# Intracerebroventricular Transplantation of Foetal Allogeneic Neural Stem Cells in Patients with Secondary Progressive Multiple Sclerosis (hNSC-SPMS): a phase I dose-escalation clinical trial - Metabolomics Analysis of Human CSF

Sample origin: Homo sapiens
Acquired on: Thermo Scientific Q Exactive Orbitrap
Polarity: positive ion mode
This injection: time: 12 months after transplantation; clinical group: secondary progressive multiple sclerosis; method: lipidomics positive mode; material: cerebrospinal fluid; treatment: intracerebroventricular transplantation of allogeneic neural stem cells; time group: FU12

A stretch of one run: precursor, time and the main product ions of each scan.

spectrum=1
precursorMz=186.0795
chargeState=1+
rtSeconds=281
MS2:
93.9816 / 20,
121.0166 / 100,
135.1244 / 21,
139.0264 / 37

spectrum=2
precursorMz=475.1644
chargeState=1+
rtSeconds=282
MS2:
204.0783 / 61,
232.0546 / 56,
281.1935 / 60,
415.1441 / 100,
428.3528 / 62,
432.9225 / 71

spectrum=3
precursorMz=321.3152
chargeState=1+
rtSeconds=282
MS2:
69.5624 / 63,
69.9407 / 57,
74.0557 / 65,
78.6179 / 64,
149.0233 / 100

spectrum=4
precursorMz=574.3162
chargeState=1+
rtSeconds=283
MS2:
55.0461 / 55,
75.0364 / 60,
135.0811 / 100,
231.2745 / 72,
357.0210 / 71,
446.2906 / 83

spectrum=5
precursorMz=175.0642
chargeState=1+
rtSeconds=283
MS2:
54.2096 / 88,
56.8664 / 70,
61.8801 / 100,
71.8378 / 80,
84.2662 / 86,
86.0548 / 85

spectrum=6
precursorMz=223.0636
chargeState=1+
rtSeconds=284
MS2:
102.9326 / 34,
112.0699 / 38,
130.0838 / 39,
205.1354 / 40,
207.0337 / 48,
223.0629 / 100

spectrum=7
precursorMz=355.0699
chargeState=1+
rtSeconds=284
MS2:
91.0582 / 100,
91.0626 / 19,
109.0713 / 19,
285.0089 / 65

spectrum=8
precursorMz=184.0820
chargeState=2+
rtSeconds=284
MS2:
101.0089 / 7,
119.0192 / 100,
137.0296 / 62,
142.0349 / 44,
160.0454 / 18,
161.0481 / 3,
161.0656 / 11,
179.0764 / 9,
186.2990 / 3

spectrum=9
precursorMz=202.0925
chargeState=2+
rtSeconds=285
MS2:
72.9737 / 6,
76.5311 / 5,
88.0783 / 6,
92.7611 / 6,
119.0188 / 9,
123.8594 / 6,
136.0463 / 7,
137.0298 / 7,
142.0350 / 22,
160.0455 / 100,
178.0559 / 82,
216.8322 / 5

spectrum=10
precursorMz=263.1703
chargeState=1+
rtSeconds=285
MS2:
101.0087 / 10,
101.9505 / 4,
119.0191 / 93,
132.1383 / 4,
137.0295 / 58,
161.0397 / 19,
161.0658 / 100,
179.0523 / 9,
179.0762 / 83,
203.1131 / 5,
221.1230 / 4

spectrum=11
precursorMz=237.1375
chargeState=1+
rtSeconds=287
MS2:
53.9699 / 25,
67.9312 / 28,
108.0817 / 29,
151.9851 / 38,
152.9691 / 100,
153.9362 / 36,
192.9996 / 58,
194.9938 / 77

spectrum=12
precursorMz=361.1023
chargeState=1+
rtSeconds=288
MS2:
149.1029 / 8,
203.8347 / 10,
258.9978 / 38,
269.9036 / 9,
277.0079 / 100,
277.0413 / 15,
277.9678 / 12,
295.9806 / 43,
296.0096 / 12

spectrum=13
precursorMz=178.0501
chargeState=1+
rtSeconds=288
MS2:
52.9809 / 21,
88.8878 / 25,
96.9976 / 29,
97.8919 / 28,
135.9563 / 29,
136.8358 / 29,
153.9672 / 100

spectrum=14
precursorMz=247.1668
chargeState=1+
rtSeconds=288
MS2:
69.0962 / 4,
104.9927 / 22,
121.9933 / 11,
124.0870 / 100,
139.0275 / 7,
140.0041 / 14,
163.0198 / 9,
164.0398 / 6,
182.0510 / 11,
200.9789 / 5,
205.9874 / 31,
206.9509 / 5

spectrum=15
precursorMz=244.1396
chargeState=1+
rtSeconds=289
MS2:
101.0086 / 8,
119.0191 / 98,
124.0245 / 3,
137.0294 / 62,
142.0349 / 63,
160.0454 / 29,
161.0658 / 100,
179.0763 / 73,
184.0824 / 5,
203.1124 / 4

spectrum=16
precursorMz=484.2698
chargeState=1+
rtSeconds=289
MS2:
61.9941 / 19,
135.0804 / 85,
158.8377 / 20,
174.9549 / 22,
180.0268 / 22,
209.1170 / 100,
230.8641 / 31,
284.2990 / 24,
305.9613 / 25

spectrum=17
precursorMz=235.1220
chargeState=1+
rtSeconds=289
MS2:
88.8698 / 46,
96.0821 / 44,
118.1233 / 100,
196.2071 / 42

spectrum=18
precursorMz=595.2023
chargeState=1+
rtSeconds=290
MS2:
59.0613 / 100,
90.0588 / 36,
108.1011 / 34,
113.1114 / 34,
488.8138 / 41,
495.8485 / 42

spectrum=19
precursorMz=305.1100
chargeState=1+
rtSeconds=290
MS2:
63.0292 / 80,
63.0324 / 78,
110.8914 / 96,
293.0664 / 100

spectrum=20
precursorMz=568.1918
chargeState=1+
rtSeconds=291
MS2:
130.0007 / 94,
277.9291 / 77,
299.8179 / 86,
531.6298 / 84,
564.1041 / 100

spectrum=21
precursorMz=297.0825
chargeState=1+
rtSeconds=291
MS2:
51.0142 / 9,
91.0580 / 24,
225.0444 / 16,
256.2638 / 21,
267.0003 / 20,
281.0513 / 34,
283.0302 / 100

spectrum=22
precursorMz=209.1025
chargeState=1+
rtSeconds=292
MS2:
107.0495 / 4,
135.0805 / 55,
149.0235 / 22,
149.0450 / 9,
167.0555 / 100,
169.0343 / 5,
209.1018 / 6

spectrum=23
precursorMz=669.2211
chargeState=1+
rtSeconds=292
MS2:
59.0613 / 100,
73.0984 / 24,
93.9946 / 23,
127.9419 / 25,
209.2073 / 28,
239.8042 / 26,
300.0407 / 24,
504.2641 / 26,
532.4485 / 33

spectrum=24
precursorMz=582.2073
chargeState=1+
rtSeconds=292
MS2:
65.0408 / 76,
72.0456 / 73,
117.0803 / 100,
139.1654 / 99,
152.1337 / 86,
564.0470 / 100

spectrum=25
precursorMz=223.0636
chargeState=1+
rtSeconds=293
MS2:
77.1015 / 13,
91.0579 / 12,
205.1331 / 17,
207.0330 / 16,
223.0639 / 100

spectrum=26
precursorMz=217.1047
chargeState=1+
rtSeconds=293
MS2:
73.0809 / 13,
96.1076 / 13,
155.1114 / 12,
215.2328 / 14,
217.1040 / 100

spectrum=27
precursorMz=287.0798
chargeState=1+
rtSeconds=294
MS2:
56.5834 / 69,
57.5289 / 76,
60.8398 / 69,
74.7249 / 81,
74.9251 / 72,
104.6590 / 90,
119.5928 / 82,
120.2102 / 80,
132.2398 / 84,
245.3321 / 100

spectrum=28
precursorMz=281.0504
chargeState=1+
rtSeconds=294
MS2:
59.1287 / 58,
69.7599 / 69,
73.3737 / 59,
83.0725 / 62,
121.1862 / 100,
144.7746 / 76,
222.5569 / 67,
248.9816 / 80,
259.4014 / 74

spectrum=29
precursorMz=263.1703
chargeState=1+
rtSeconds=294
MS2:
75.9547 / 9,
101.0092 / 11,
119.0191 / 91,
137.0294 / 46,
161.0659 / 100,
179.0768 / 87

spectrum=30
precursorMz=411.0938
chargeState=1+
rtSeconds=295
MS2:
116.0876 / 94,
175.1234 / 100,
212.7982 / 82,
306.3834 / 90,
341.1083 / 96,
341.8082 / 97,
358.1088 / 97

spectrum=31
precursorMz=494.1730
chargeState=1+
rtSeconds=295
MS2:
50.0300 / 75,
58.9438 / 66,
64.0045 / 73,
127.8616 / 93,
411.0314 / 100,
414.3875 / 95,
431.8130 / 91

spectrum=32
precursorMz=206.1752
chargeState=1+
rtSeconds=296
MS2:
65.0251 / 26,
69.9652 / 26,
94.0299 / 29,
142.0356 / 38,
142.8386 / 29,
160.0455 / 45,
206.1750 / 100

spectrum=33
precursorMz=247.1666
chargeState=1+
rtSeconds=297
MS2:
68.2088 / 12,
72.9861 / 10,
80.7977 / 11,
98.2577 / 11,
104.9928 / 22,
124.0871 / 100,
147.6250 / 13

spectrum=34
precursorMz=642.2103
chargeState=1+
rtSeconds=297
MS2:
53.9579 / 57,
136.1170 / 100,
213.9128 / 84,
227.8234 / 87,
344.8203 / 79,
421.2713 / 77,
445.5083 / 74,
484.8154 / 73

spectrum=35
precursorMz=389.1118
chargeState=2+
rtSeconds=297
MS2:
68.7615 / 58,
72.3850 / 59,
75.2200 / 56,
78.8082 / 62,
93.9842 / 61,
108.0313 / 74,
162.8554 / 63,
167.0554 / 100,
201.0598 / 62,
221.6936 / 66,
223.0643 / 86,
225.0432 / 77,
271.7521 / 72,
299.0626 / 83

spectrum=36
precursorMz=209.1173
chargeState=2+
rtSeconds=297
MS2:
135.0806 / 31,
149.0233 / 15,
149.0451 / 15,
167.0554 / 100,
169.0349 / 5,
209.1174 / 4

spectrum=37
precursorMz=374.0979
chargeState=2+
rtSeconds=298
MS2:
50.0894 / 18,
50.4634 / 18,
51.3566 / 20,
54.0739 / 18,
73.0475 / 36,
76.3746 / 20,
78.7200 / 21,
91.0578 / 100,
106.2481 / 27,
107.9563 / 27,
109.7802 / 25,
288.0069 / 41,
371.6648 / 25

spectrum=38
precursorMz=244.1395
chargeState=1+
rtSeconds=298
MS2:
76.9993 / 6,
101.0088 / 9,
119.0191 / 100,
124.0246 / 6,
137.0294 / 68,
142.0350 / 69,
160.0458 / 36,
161.0657 / 98,
166.1669 / 7,
179.0764 / 92

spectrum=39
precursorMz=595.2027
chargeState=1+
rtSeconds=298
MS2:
59.0613 / 100,
62.0632 / 22,
76.0667 / 23,
193.1599 / 28,
224.1424 / 27,
448.4645 / 31,
552.4131 / 29

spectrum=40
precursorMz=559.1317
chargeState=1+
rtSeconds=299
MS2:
168.0506 / 73,
187.8284 / 73,
244.0398 / 81,
433.1001 / 81,
559.1315 / 100
